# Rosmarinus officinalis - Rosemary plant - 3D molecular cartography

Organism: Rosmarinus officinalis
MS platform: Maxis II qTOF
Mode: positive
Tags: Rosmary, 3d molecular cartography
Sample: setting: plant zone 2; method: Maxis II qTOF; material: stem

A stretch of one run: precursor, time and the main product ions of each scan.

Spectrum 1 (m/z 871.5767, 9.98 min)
443.229 39
445.200 263
446.205 109
459.237 105
460.230 90
461.235 123
461.276 103
533.267 90
534.268 66
577.240 96
581.494 45
592.254 187
593.281 332
593.337 100
799.541 55
871.577 999

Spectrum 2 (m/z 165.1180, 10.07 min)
80.947 405
107.058 94
124.083 999
125.080 264
148.086 820

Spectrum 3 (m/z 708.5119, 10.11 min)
307.105 27
327.076 290
383.140 187
383.181 27
402.682 21
439.202 356
456.543 31
477.186 30
495.266 562
496.259 54
527.155 29
551.326 474
552.325 133
607.388 213
663.451 999
664.456 143
665.480 32
708.514 744

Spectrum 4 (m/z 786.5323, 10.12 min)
124.086 999
124.118 392
254.749 49
309.069 159
328.075 362
495.268 239
551.329 165
663.461 625
663.533 172
664.465 141

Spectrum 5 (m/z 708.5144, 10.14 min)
327.079 91
383.143 166
439.199 292
440.207 89
495.267 319
496.277 97
551.327 254
552.333 57
607.393 366
608.398 70
663.452 999
664.458 137
667.853 26
708.514 651

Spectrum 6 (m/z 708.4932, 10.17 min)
327.075 464
383.142 619
439.193 372
439.230 159
439.414 30
495.257 911
551.321 999
552.323 61
603.845 78
607.383 572
650.760 108
654.747 102
655.429 135
662.405 85
663.443 715
663.511 37
663.782 41
664.458 400

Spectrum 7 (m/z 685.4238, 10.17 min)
684.958 139
685.446 999
685.541 95

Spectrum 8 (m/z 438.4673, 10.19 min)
284.293 999
391.860 642

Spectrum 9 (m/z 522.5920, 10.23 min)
298.312 74
298.349 63
417.092 45
522.598 999

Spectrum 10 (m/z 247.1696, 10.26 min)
124.087 999
148.086 138
165.113 286
189.117 69

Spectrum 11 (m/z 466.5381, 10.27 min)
466.425 200
466.540 999

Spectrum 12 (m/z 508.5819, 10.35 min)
483.756 219
508.579 999

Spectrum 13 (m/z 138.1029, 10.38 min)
91.627 151
96.061 101
138.102 999

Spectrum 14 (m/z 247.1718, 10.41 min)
124.086 999
124.979 20
125.088 36
125.950 56
126.864 44
148.082 32
165.107 114
201.116 36
206.140 42
210.192 41
241.955 55

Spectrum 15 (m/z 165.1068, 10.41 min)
124.087 829
125.068 999
